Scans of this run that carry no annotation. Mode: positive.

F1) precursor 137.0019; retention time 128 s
below 5%: 79.0215 90.9480 72.9374 62.9902 67.9932 77.9881 60.9383 56.9424 59.9304 108.9592 | 5-20%: 116.0055 107.0002 56.9650 63.9980 | 20-50%: 95.0091 76.9985 | above 50% of base peak: 86.0038

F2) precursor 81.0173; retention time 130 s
below 5%: 64.9859 | 5-20%: 63.0067 64.0145 | 20-50%: 81.0173 | above 50% of base peak: 65.9938

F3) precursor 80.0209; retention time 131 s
below 5%: 62.9901 63.0181 | 5-20%: 63.0221 62.0103 | 20-50%: 80.0209 62.0142 | above 50% of base peak: 63.9980 80.0248 65.0013 64.9974

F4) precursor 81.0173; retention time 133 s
below 5%: 64.9859 | 5-20%: 63.0067 64.0145 | above 50% of base peak: 65.9938 81.0173

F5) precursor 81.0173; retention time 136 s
5-20%: 63.0067 64.0145 64.9859 | above 50% of base peak: 65.9938 81.0173

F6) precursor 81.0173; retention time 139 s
below 5%: 64.9860 | 5-20%: 63.0067 64.0145 | above 50% of base peak: 65.9938 81.0173

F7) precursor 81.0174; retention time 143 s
5-20%: 63.0067 64.0145 64.9860 | above 50% of base peak: 65.9938 81.0173

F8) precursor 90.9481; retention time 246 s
5-20%: 55.9347 87.8778 64.9255 | above 50% of base peak: 72.9374 90.9480

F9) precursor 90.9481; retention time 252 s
below 5%: 73.8738 | 5-20%: 55.9347 75.1058 58.0549 63.0928 66.9096 | above 50% of base peak: 72.9374 90.9480

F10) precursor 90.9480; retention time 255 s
5-20%: 62.5723 79.7572 81.3346 58.6826 56.6677 | 20-50%: 55.9346 | above 50% of base peak: 72.9374 90.9480

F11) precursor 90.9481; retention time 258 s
5-20%: 55.9346 57.9350 57.0845 | above 50% of base peak: 72.9374 90.9480

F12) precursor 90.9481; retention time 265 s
below 5%: 56.0015 | 5-20%: 55.9347 69.9352 57.9351 | above 50% of base peak: 72.9374 90.9480

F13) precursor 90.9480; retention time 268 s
5-20%: 55.9346 69.9787 | above 50% of base peak: 72.9374 90.9479

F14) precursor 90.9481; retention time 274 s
5-20%: 55.9346 58.9428 57.9350 54.9393 | above 50% of base peak: 72.9374 90.9479

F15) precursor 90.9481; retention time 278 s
5-20%: 55.9346 58.9429 57.9351 | above 50% of base peak: 72.9373 90.9479

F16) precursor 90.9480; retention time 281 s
below 5%: 68.0499 60.9270 58.9428 | 5-20%: 55.9346 57.9351 88.9433 | above 50% of base peak: 72.9374 90.9479

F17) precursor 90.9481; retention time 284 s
5-20%: 57.9350 | 20-50%: 55.9346 | above 50% of base peak: 72.9374 90.9479

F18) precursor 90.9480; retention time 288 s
below 5%: 78.9155 70.9157 | 5-20%: 55.9346 58.9429 | above 50% of base peak: 72.9374 90.9480

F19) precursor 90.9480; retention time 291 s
5-20%: 55.9346 57.9351 65.0389 | above 50% of base peak: 72.9374 90.9479

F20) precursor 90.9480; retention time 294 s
5-20%: 55.9346 59.9304 69.0430 | above 50% of base peak: 72.9373 90.9479

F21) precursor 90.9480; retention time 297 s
below 5%: 87.1176 | 5-20%: 55.9346 | above 50% of base peak: 72.9374 90.9480

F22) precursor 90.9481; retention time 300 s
5-20%: 55.9346 57.9350 | above 50% of base peak: 72.9374 90.9480

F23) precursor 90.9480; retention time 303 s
5-20%: 55.9346 58.9428 50.0079 57.9352 59.9718 | above 50% of base peak: 72.9374 90.9480

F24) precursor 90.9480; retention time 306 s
5-20%: 53.7244 78.4079 77.1180 61.2661 | 20-50%: 55.9346 | above 50% of base peak: 72.9374 90.9480

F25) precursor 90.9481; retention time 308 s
5-20%: 55.9346 62.0775 67.9765 | above 50% of base peak: 72.9374 90.9480

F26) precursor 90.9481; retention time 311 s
5-20%: 55.9346 57.9350 60.8906 | above 50% of base peak: 72.9374 90.9480

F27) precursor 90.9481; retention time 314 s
5-20%: 55.9346 57.9351 | above 50% of base peak: 72.9374 90.9480

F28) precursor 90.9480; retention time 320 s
below 5%: 83.1965 82.5633 | 5-20%: 55.9347 84.7660 64.8328 63.5569 | above 50% of base peak: 72.9374 90.9480

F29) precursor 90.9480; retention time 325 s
5-20%: 55.9346 89.0366 81.9292 74.0684 | above 50% of base peak: 72.9374 90.9479

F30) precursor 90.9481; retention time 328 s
5-20%: 55.9345 57.9351 77.9967 83.8999 | above 50% of base peak: 72.9373 90.9479

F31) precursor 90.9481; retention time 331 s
below 5%: 65.0901 73.8786 | 5-20%: 55.9347 57.9350 58.9429 | above 50% of base peak: 72.9373 90.9479

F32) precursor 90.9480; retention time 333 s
below 5%: 52.0277 | 5-20%: 55.9346 57.9349 | above 50% of base peak: 72.9374 90.9479

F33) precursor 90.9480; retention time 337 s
5-20%: 55.9346 57.9350 | above 50% of base peak: 72.9374 90.9479

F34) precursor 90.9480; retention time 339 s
5-20%: 55.9346 59.9306 | above 50% of base peak: 72.9374 90.9479

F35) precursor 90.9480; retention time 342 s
5-20%: 55.9346 58.9428 | above 50% of base peak: 90.9479 72.9373

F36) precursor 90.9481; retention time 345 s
5-20%: 55.9346 57.9350 58.9428 | above 50% of base peak: 72.9373 90.9479

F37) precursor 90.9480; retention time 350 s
below 5%: 60.0601 | 5-20%: 55.9346 | above 50% of base peak: 72.9373 90.9479

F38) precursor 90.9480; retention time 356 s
below 5%: 56.0834 58.9430 58.0367 57.9944 | 5-20%: 55.9346 57.9351 | above 50% of base peak: 72.9374 90.9480

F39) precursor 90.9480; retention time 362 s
5-20%: 55.9347 57.9350 | above 50% of base peak: 72.9374 90.9479

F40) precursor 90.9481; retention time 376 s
5-20%: 55.9346 57.9350 59.9305 | above 50% of base peak: 72.9374 90.9479

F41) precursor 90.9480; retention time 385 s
below 5%: 53.0737 | 5-20%: 55.9346 | above 50% of base peak: 72.9374 90.9479

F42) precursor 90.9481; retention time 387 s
5-20%: 55.9345 57.9351 59.9305 70.9047 68.0598 | above 50% of base peak: 72.9373 90.9479

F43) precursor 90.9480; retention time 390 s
below 5%: 55.9853 | 5-20%: 55.9346 58.9428 57.9350 83.0762 78.0889 65.9526 | above 50% of base peak: 72.9374 90.9479

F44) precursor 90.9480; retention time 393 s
5-20%: 55.9346 58.9430 57.9349 | above 50% of base peak: 72.9374 90.9479

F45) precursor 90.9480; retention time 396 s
below 5%: 58.9426 | 5-20%: 55.9346 | above 50% of base peak: 72.9374 90.9480

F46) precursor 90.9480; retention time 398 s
below 5%: 58.9946 | 5-20%: 55.9346 74.9854 76.9411 | above 50% of base peak: 72.9374 90.9479

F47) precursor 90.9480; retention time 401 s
5-20%: 55.9347 57.9351 67.0466 | above 50% of base peak: 72.9373 90.9479

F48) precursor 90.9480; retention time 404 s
5-20%: 55.9346 57.9351 58.9428 | above 50% of base peak: 72.9374 90.9479

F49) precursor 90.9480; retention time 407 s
below 5%: 50.9568 | 5-20%: 57.9349 58.9428 | 20-50%: 55.9346 | above 50% of base peak: 72.9374 90.9480

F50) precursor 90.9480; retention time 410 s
5-20%: 55.9346 57.9350 54.9391 | above 50% of base peak: 72.9374 90.9479

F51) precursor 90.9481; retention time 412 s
5-20%: 57.9351 69.0421 | 20-50%: 55.9345 | above 50% of base peak: 72.9374 90.9479

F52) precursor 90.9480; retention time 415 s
below 5%: 50.9521 | 5-20%: 55.9345 57.9351 88.0736 | above 50% of base peak: 72.9374 90.9479

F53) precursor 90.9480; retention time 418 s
5-20%: 55.9346 57.9350 58.9428 74.9540 59.9792 72.9727 | above 50% of base peak: 72.9374 90.9479

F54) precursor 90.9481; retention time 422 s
5-20%: 55.9346 57.9351 58.9430 82.0682 | above 50% of base peak: 72.9374 90.9480

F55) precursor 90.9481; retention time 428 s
below 5%: 83.9143 | 5-20%: 55.9346 58.9428 | above 50% of base peak: 72.9374 90.9480

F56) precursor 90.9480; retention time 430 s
5-20%: 55.9346 57.9349 | above 50% of base peak: 72.9374 90.9480

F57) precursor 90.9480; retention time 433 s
5-20%: 55.9346 57.9350 61.9630 | above 50% of base peak: 72.9374 90.9479

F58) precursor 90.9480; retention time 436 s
5-20%: 55.9346 58.9428 | above 50% of base peak: 72.9373 90.9479

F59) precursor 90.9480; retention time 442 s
below 5%: 58.9548 | 5-20%: 55.9346 57.9350 58.9429 62.9398 | above 50% of base peak: 72.9374 90.9480

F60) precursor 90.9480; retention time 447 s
5-20%: 55.9345 57.9349 68.0334 | above 50% of base peak: 72.9373 90.9479

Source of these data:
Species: Mus musculus
MS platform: Orbitrap ID-X
Preparation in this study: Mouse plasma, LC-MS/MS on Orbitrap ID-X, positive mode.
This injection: treatment: Daboia russelii venom; method: positive mode, Orbitrap ID-X; material: plasma; time: 24 h
Dataset: Snake Metabolomics bothrops Daboia
